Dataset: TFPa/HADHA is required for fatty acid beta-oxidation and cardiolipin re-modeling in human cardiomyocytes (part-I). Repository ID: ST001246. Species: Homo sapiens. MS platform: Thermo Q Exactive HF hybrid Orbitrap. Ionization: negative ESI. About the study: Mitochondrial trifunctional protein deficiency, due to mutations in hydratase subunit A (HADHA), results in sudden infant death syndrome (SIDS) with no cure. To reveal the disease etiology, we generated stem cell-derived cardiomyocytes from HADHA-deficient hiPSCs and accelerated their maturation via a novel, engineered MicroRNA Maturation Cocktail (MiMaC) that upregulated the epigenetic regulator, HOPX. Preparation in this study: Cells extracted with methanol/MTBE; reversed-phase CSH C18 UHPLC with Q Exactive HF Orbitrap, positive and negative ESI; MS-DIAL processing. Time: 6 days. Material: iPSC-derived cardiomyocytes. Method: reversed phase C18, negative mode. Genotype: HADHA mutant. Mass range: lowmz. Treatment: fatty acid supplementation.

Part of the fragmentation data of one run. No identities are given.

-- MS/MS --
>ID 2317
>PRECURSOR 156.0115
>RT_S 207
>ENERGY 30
m/z|intensidade %
156.012|100
129.045|2
92.049|38
91.118|1
79.980|1

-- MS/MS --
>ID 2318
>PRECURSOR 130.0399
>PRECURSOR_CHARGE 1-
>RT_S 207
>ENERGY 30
m/z|intensidade %
130.040|100
115.842|9
92.524|11
89.013|50
82.651|8
80.617|10
70.366|9

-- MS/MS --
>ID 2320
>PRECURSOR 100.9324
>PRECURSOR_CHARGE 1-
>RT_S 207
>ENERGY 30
m/z|intensidade %
100.932|100
99.925|76

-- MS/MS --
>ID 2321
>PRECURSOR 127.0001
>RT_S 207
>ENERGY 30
m/z|intensidade %
105.294|79
92.411|83
79.711|100

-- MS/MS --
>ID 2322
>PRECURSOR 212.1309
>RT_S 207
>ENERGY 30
m/z|intensidade %
156.012|20
148.112|100
146.097|46
141.000|29
136.043|20
92.049|30

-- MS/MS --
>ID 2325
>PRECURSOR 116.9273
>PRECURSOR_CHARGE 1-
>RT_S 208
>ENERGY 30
m/z|intensidade %
116.927|100
113.102|1
99.925|22
90.009|1

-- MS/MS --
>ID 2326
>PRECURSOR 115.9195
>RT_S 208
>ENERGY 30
m/z|intensidade %
115.920|100
101.027|11
99.924|10
89.013|54
86.110|10

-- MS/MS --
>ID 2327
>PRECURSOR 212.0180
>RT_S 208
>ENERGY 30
m/z|intensidade %
156.012|22
148.112|100
146.096|43
141.000|31
136.043|21
134.027|7
92.049|28

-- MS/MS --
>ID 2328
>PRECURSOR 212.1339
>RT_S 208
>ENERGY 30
m/z|intensidade %
212.138|7
156.012|20
148.112|100
146.096|46
141.000|26
136.043|24
92.049|27

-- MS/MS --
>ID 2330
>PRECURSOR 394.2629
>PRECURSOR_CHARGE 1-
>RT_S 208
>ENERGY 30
m/z|intensidade %
329.446|18
304.246|19
213.500|52
213.475|100

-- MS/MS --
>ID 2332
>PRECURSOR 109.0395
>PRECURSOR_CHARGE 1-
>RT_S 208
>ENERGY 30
m/z|intensidade %
109.040|100
82.028|20

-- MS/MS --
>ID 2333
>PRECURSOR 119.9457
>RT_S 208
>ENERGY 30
m/z|intensidade %
83.904|81
83.042|100
